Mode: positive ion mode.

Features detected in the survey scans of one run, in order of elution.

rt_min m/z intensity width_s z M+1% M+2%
3.99 761.588 1.1e4 21 1 25 -
3.99 890.712 5.0e3 5 - - -
3.99 787.598 4.8e3 6 - - -
3.99 883.594 4.7e3 2 - - -
3.99 942.307 5.2e3 2 - - -
4.00 797.057 5.1e3 2 - - -
4.00 788.620 3.7e3 4 - - -
4.00 734.569 3.2e3 10 - - -
4.01 831.448 5.0e3 4 - - -
4.01 810.597 4.6e3 13 - - -
4.01 249.918 2.2e3 3 - - -
4.01 151.035 6.2e3 1 - - -
4.03 255.942 9.8e3 7 - - -
4.03 788.611 4.5e3 6 - - -
4.03 757.303 3.2e3 3 - - -
4.04 756.547 3.2e3 6 - - -
4.04 621.213 2.7e3 11 - - -
4.05 658.253 3.0e3 6 - - -
4.05 236.999 2.2e3 5 - - -
4.05 724.523 2.1e3 4 - - -
4.05 512.197 9.1e3 13 - - -
4.05 813.682 2.6e3 16 - - -
4.06 366.139 7.1e3 16 - - -
4.06 579.203 2.9e3 13 - - -
4.07 942.236 2.6e3 4 - - -
4.08 831.557 3.9e3 3 - - -
4.09 738.192 4.9e3 3 - - -
4.09 738.360 2.8e3 2 - - -
4.09 96.960 2.3e3 99 - - -
4.10 658.251 2.3e3 9 - - -
4.10 780.554 4.3e3 10 - - -
4.11 741.263 2.2e3 4 - - -
4.12 785.589 3.2e3 5 - - -
4.12 703.573 2.7e3 20 - - -
4.12 841.391 2.2e3 4 - - -
4.12 857.828 2.2e3 2 - - -
4.13 788.619 3.9e3 9 - - -
4.13 296.117 3.4e3 3 - - -
4.13 299.109 5.4e3 3 - - -
4.14 988.763 6.2e3 2 - - -
4.15 988.530 6.1e3 5 - - -
4.15 988.884 4.9e3 2 - - -
4.15 887.320 2.4e3 3 - - -
4.16 933.895 3.7e3 3 - - -
4.17 375.234 2.3e3 2 - - -
4.17 787.610 2.7e3 2 - - -
4.17 806.570 2.4e3 4 - - -
4.18 741.252 2.2e3 5 - - -
4.19 393.225 2.8e3 4 - - -
4.20 213.145 3.3e3 3 - - -
4.21 487.153 3.3e3 3 - - -
4.21 261.107 4.0e3 2 - - -
4.21 357.138 3.0e3 4 - - -
4.21 734.566 2.2e3 4 - - -
4.22 266.174 4.4e3 3 - - -
4.22 134.114 4.4e3 3 - - -
4.23 226.178 3.5e3 3 - - -
4.24 56.966 2.4e3 13 - - -
4.24 759.570 2.2e3 10 - - -
4.25 307.179 6.3e3 3 - - -
4.25 703.578 2.5e3 3 - - -
4.25 185.021 2.5e3 7 - - -
4.26 314.138 4.5e3 3 1 34 -
4.26 356.076 2.5e3 3 - - -
4.26 784.579 2.2e3 3 - - -
4.27 247.244 1.4e4 3 - - -
4.27 147.040 2.2e3 3 - - -
4.27 929.039 6.3e3 3 - - -
4.27 929.216 5.8e3 2 - - -
4.27 929.404 3.6e3 2 - - -
4.27 292.073 3.5e3 4 - - -
4.27 439.165 2.6e3 3 - - -
4.27 786.416 2.6e3 2 - - -
4.28 290.075 6.8e3 5 - - -
4.28 219.896 3.2e3 24 - - -
4.28 851.616 5.2e3 3 - - -
4.28 782.573 4.2e3 2 - - -
4.29 851.784 5.4e3 2 - - -
4.29 202.215 4.8e3 3 - - -
4.29 780.554 2.4e3 8 - - -
4.30 786.185 2.4e3 3 - - -
4.30 353.229 4.5e3 3 - - -
4.32 786.602 3.3e3 3 - - -
4.32 245.135 3.3e3 3 - - -
4.33 255.942 1.3e4 14 - - -
4.33 185.114 2.9e3 5 - - -
4.34 177.952 2.9e3 90 - - -
4.34 215.921 2.1e3 14 - - -
4.35 199.184 7.7e3 5 - - -
4.35 282.907 3.8e3 15 - - -
4.35 256.951 2.7e3 3 - - -
4.35 929.312 2.3e3 4 - - -
4.36 262.239 5.1e3 3 - - -
4.36 781.546 2.2e3 3 - - -
4.36 290.941 4.0e3 3 - - -
4.39 245.135 6.9e3 3 - - -
4.39 156.038 4.5e3 2 - - -
4.39 185.022 3.5e3 3 - - -
4.39 323.080 3.0e3 3 - - -
4.39 244.229 2.4e3 2 - - -
4.39 147.035 2.2e3 7 - - -
4.40 163.075 4.0e3 3 - - -
4.40 246.151 2.8e3 2 - - -
4.40 226.215 2.6e3 3 - - -
4.40 780.551 2.1e3 3 - - -
4.41 216.098 2.9e3 2 - - -
4.41 786.593 3.6e3 9 - - -
4.42 857.060 2.2e3 4 - - -
4.42 181.085 9.5e3 3 - - -
4.42 210.184 3.2e3 3 - - -
4.42 256.951 3.1e3 5 - - -
4.42 236.999 2.9e3 21 - - -
4.42 320.079 2.3e3 2 - - -
4.44 245.914 2.4e3 16 - - -
4.45 783.564 2.4e3 9 - - -
4.45 330.196 2.3e3 3 - - -
4.45 257.131 4.1e3 3 - - -
4.45 185.114 3.1e3 2 - - -
4.45 258.133 2.4e3 3 - - -
4.46 257.128 4.2e3 2 - - -
4.46 187.055 3.4e3 9 - - -
4.47 215.921 2.2e3 8 - - -
4.49 657.233 4.5e3 6 1 35 -
4.49 249.915 2.5e3 3 - - -
4.50 192.137 2.5e3 3 - - -
4.51 318.879 9.2e3 2 - - -
4.51 280.099 7.9e3 2 - - -
4.51 231.908 7.6e3 208 - - -
4.51 101.950 7.6e3 2 - - -
4.52 290.945 4.7e3 108 - - -
4.52 185.022 3.7e3 7 - - -
4.52 298.040 2.2e3 6 - - -
4.53 229.143 2.6e3 4 - - -
4.53 274.965 2.6e3 34 - - -
4.54 181.121 3.3e3 3 - - -
4.54 353.144 2.5e3 3 - - -
4.55 925.500 2.4e3 3 - - -
4.55 215.921 2.2e3 1 - - -
4.56 557.221 5.7e3 3 1 29 -
4.57 282.903 3.9e3 3 - - -
4.57 229.142 2.4e3 4 - - -
4.58 249.915 2.9e3 5 - - -
4.58 260.922 2.3e3 3 - - -
4.59 259.094 2.1e3 3 - - -
4.59 287.170 9.5e3 3 1 18 -
4.59 261.110 4.1e3 3 - - -
4.59 786.596 3.3e3 8 1 44 -
4.60 273.955 5.3e3 68 - - -
4.60 265.190 3.9e3 2 - - -
4.60 780.555 2.1e3 2 - - -
4.61 215.921 2.3e3 9 - - -
4.61 241.995 2.1e3 4 - - -
4.62 316.246 3.4e3 3 - - -
4.62 367.136 7.7e3 3 1 16 -
4.62 236.999 2.6e3 3 - - -
4.64 257.975 5.2e3 79 - - -
4.65 250.177 5.3e3 4 - - -
4.66 301.075 3.6e3 44 - - -
4.67 280.098 2.2e3 6 - - -
4.67 362.192 4.6e3 3 - - -
4.67 261.110 3.3e3 8 - - -
4.68 185.114 3.6e3 8 - - -
4.68 229.142 2.4e3 6 - - -
4.69 249.915 2.7e3 12 - - -
4.69 260.925 2.5e3 3 - - -
4.69 218.974 2.1e3 21 - - -
4.69 271.188 8.6e3 3 - - -
4.71 247.179 3.3e3 3 - - -
4.71 260.922 2.2e3 6 - - -
4.71 344.212 4.6e3 3 - - -
4.72 223.063 2.8e3 3 - - -
4.72 256.954 3.3e3 7 - - -
4.72 270.168 2.2e3 3 - - -
4.73 308.125 4.5e3 4 - - -
4.73 225.911 2.2e3 5 - - -
4.75 247.891 2.2e3 4 - - -
4.75 282.907 4.2e3 25 - - -
4.75 216.950 3.4e3 216 - - -
4.76 215.924 2.1e3 2 - - -
4.77 782.563 3.2e3 14 1 51 -
4.77 274.965 2.4e3 8 - - -
4.78 359.289 6.2e3 3 1 21 -
4.78 206.190 2.3e3 3 - - -
4.79 70.013 2.7e3 112 - - -
4.80 229.142 2.3e3 3 - - -
4.80 282.903 4.2e3 7 - - -
4.80 129.979 2.9e3 40 - - -
4.80 249.918 2.8e3 4 - - -
4.81 56.966 2.3e3 53 - - -
4.82 176.971 3.0e3 123 - - -
4.82 218.974 2.4e3 7 - - -
4.82 285.079 1.3e4 3 1 15 -
4.82 82.014 4.0e3 147 - - -
4.83 272.933 9.2e3 55 - - -
4.83 353.156 6.6e3 3 - - -
4.83 256.958 3.2e3 3 - - -
4.83 111.009 2.1e3 50 - - -
4.84 236.999 3.0e3 19 - - -
4.84 790.556 2.5e3 13 - - -
4.86 232.927 9.6e3 262 - - -
4.86 282.907 4.4e3 5 - - -
4.86 365.275 3.6e3 3 - - -
4.86 784.581 2.1e3 7 - - -
4.87 255.157 3.8e3 3 - - -
4.87 261.110 3.0e3 16 - - -
4.87 278.027 2.4e3 65 - - -
4.89 344.874 4.0e3 253 - - -
4.89 350.138 2.6e3 3 - - -
4.89 171.992 4.0e3 100 - - -
4.90 171.139 3.2e3 3 - - -
4.90 256.263 2.9e3 3 - - -
4.90 249.915 2.8e3 4 - - -
4.90 225.911 2.2e3 5 - - -
4.90 208.943 3.9e3 181 - - -
4.91 261.107 2.2e3 3 - - -
4.91 215.921 2.1e3 3 - - -
4.92 260.925 2.5e3 10 - - -
4.93 185.115 3.8e3 8 - - -
4.93 256.954 3.7e3 9 - - -
4.93 229.142 2.7e3 5 - - -
4.93 249.922 2.5e3 3 - - -
4.93 318.301 3.8e3 2 - - -
4.94 219.896 4.0e3 63 - - -
4.94 204.889 2.3e3 137 - - -
4.94 790.559 2.2e3 4 - - -
4.94 272.936 8.8e3 2 - - -
4.95 218.977 2.1e3 5 - - -
4.95 344.220 3.3e3 3 - - -
4.95 249.915 2.5e3 3 - - -
4.95 597.358 2.4e3 3 - - -
4.96 245.914 2.3e3 7 - - -
4.96 247.894 2.3e3 4 - - -
4.97 700.127 1.4e4 3 1 36 -
4.97 557.163 4.4e3 4 - - -
4.97 336.571 4.0e3 4 2 40 -
4.97 672.137 2.7e3 3 - - -
4.97 260.922 2.4e3 2 - - -
4.97 684.159 1.0e4 3 1 38 11
4.97 357.083 7.1e3 5 2 39 -
4.97 348.080 5.8e3 4 2 51 -
4.97 656.166 3.2e3 3 1 46 -
4.97 672.129 2.7e3 3 1 42 -
4.98 149.021 2.4e3 2 - - -
4.98 498.146 2.1e3 4 - - -
4.98 245.080 4.0e3 4 - - -
4.98 358.226 3.0e3 3 - - -
4.99 385.304 7.7e3 3 - - -
4.99 288.287 6.6e3 8 - - -
5.00 249.921 2.5e3 3 - - -
5.01 280.100 7.4e3 2 - - -
5.02 225.911 2.5e3 6 - - -
5.02 229.139 2.3e3 2 - - -
5.03 274.965 2.5e3 22 - - -
5.03 272.257 5.9e3 2 - - -
5.03 254.249 4.1e3 3 - - -
5.03 229.142 2.5e3 2 - - -
5.04 260.235 2.8e3 3 - - -
5.06 229.139 2.8e3 2 - - -
5.06 260.922 2.4e3 3 - - -
5.07 272.936 8.9e3 4 - - -
5.07 239.966 1.0e4 73 - - -
5.07 200.236 9.3e3 3 1 14 -
5.08 272.933 9.6e3 27 - - -
5.09 790.549 2.8e3 5 - - -
5.09 249.915 2.5e3 5 - - -
5.09 443.233 5.9e3 3 1 30 -
5.10 318.105 5.9e3 4 - - -
5.10 229.142 2.3e3 2 - - -
5.11 491.228 1.1e4 2 1 21 55
5.11 535.204 6.4e3 3 1 24 100
5.12 90.526 4.8e3 50 - - -
5.12 256.954 3.4e3 4 - - -
5.12 225.908 2.4e3 3 - - -
5.13 158.961 8.0e3 124 - - -
5.14 169.976 2.2e3 98 - - -
5.15 254.249 5.1e3 3 - - -
5.15 247.894 2.2e3 4 - - -
5.16 329.006 2.3e3 5 - - -
5.16 214.252 7.2e3 4 - - -
5.16 327.006 2.1e3 5 - - -
5.17 348.216 4.0e3 3 - - -
5.17 350.988 4.0e3 4 - - -
5.17 348.989 3.8e3 4 - - -
5.17 126.989 4.3e3 76 - - -
5.18 282.907 4.7e3 17 - - -
5.18 786.596 3.6e3 26 - - -
5.18 327.179 3.3e3 2 - - -
5.18 260.925 2.7e3 15 - - -
5.18 790.559 2.5e3 10 - - -
5.19 419.240 4.7e3 3 1 28 -
5.19 236.999 2.6e3 3 - - -
5.19 90.506 4.7e3 5 - - -
5.19 229.139 2.6e3 2 - - -
5.20 256.299 5.9e3 3 - - -
5.20 229.942 2.1e3 35 - - -
5.21 184.002 1.1e4 118 - - -
5.22 228.270 4.6e3 3 - - -
5.22 217.104 2.6e3 4 - - -
5.23 239.966 1.0e4 32 - - -
5.23 344.280 5.0e3 3 1 22 -
5.23 256.954 3.5e3 4 - - -
5.24 147.035 2.6e3 79 - - -
5.24 247.894 2.2e3 5 - - -
5.25 129.979 3.5e3 89 - - -
5.25 229.142 2.8e3 14 - - -
5.25 236.999 2.7e3 8 - - -
5.27 261.107 2.6e3 3 - - -
5.27 238.216 4.2e3 3 - - -
5.27 173.929 2.7e3 88 - - -
5.28 782.563 2.4e3 10 1 34 -
5.29 110.008 1.1e4 109 - - -
5.29 245.914 2.5e3 8 - - -
5.29 839.459 2.2e3 3 - - -
5.30 282.907 5.2e3 16 - - -
5.32 627.533 3.5e3 111 - - -
5.32 174.127 9.2e3 3 1 16 -
5.32 217.107 2.4e3 1 - - -
5.33 280.263 7.1e3 3 - - -
5.33 260.922 2.5e3 3 - - -
5.33 209.189 3.9e3 5 1 20 -
5.34 409.304 2.1e3 3 - - -
5.34 324.235 4.3e3 3 1 26 -
5.34 225.908 2.4e3 2 - - -
5.35 168.028 3.3e3 3 - - -
5.35 245.914 2.4e3 5 - - -
5.36 215.092 4.3e3 204 - - -
5.37 168.024 3.0e3 75 - - -
5.38 257.975 4.3e3 59 - - -
5.38 274.965 2.2e3 8 - - -
5.40 249.915 2.3e3 2 - - -
5.41 453.170 6.2e3 7 1 25 -
5.41 358.292 2.2e3 3 - - -
5.42 415.211 5.7e3 4 1 28 -
5.42 514.315 3.7e3 4 1 32 -
5.42 256.951 3.3e3 5 - - -
5.42 358.298 2.4e3 3 - - -
5.42 149.081 2.3e3 36 - - -
5.42 236.999 2.7e3 5 - - -
5.43 362.173 4.5e3 3 - - -
5.44 154.004 2.7e3 57 - - -
5.45 238.109 1.2e4 3 2 23 -
5.45 325.138 6.2e3 3 1 17 -
5.45 307.128 5.1e3 3 - - -
5.45 159.076 5.1e3 3 - - -
5.45 482.323 3.4e3 4 1 27 -
5.45 268.264 3.1e3 3 - - -
5.45 521.218 3.0e3 3 1 34 -
5.47 245.914 2.3e3 4 - - -
5.48 301.133 2.8e3 2 - - -
5.48 215.921 2.2e3 3 - - -
5.49 226.145 3.2e3 2 - - -
5.49 288.197 3.1e3 2 - - -
5.49 293.208 8.2e3 6 1 18 -
5.49 395.325 5.1e3 4 - - -
5.49 337.233 4.0e3 6 - - -
5.49 435.320 2.3e3 4 - - -
5.50 468.305 4.0e3 3 - - -
5.50 370.294 3.3e3 3 - - -
5.50 226.148 2.9e3 2 - - -
5.50 299.893 2.1e3 12 - - -
5.50 249.915 2.6e3 8 - - -
5.51 457.230 1.1e4 3 - - -
5.51 231.907 5.9e3 50 - - -
5.51 393.307 2.2e3 4 - - -
5.51 316.057 1.0e4 3 - - -
5.51 188.919 1.0e4 2 - - -
5.51 318.879 9.4e3 3 - - -
5.51 345.885 8.4e3 2 - - -
5.51 194.154 8.1e3 174 - - -
5.51 151.035 6.3e3 105 - - -
5.51 280.097 5.8e3 1 - - -
5.51 100.113 3.6e3 2 - - -
5.51 77.038 2.7e3 3 - - -
5.52 539.208 1.1e4 3 1 21 -
5.52 273.955 4.4e3 53 - - -
5.52 431.326 2.2e3 5 - - -
5.54 258.278 3.2e3 3 - - -
5.54 225.911 3.0e3 4 - - -
5.54 274.965 2.2e3 7 - - -
5.54 272.200 6.5e3 3 - - -
5.54 126.989 4.3e3 28 - - -
5.55 256.171 2.4e3 3 - - -
5.55 318.301 6.8e3 4 1 19 -
5.55 154.004 2.7e3 46 - - -
5.55 245.914 2.2e3 5 - - -
5.56 112.978 1.2e4 126 - - -
5.56 219.896 3.6e3 7 - - -
5.56 790.556 2.8e3 78 1 66 -
5.56 478.327 2.4e3 17 - - -
5.57 288.197 4.6e3 3 - - -
5.57 282.903 4.1e3 3 - - -
5.57 459.378 2.5e3 3 - - -
5.57 125.087 2.3e3 26 - - -
5.58 272.933 8.5e3 17 - - -
5.58 237.002 2.5e3 6 - - -
5.60 455.384 1.2e4 3 1 27 6
5.60 784.578 2.1e3 33 - - -
5.61 225.911 2.9e3 3 - - -
5.61 249.918 2.3e3 3 - - -
5.61 382.313 9.1e3 4 - - -
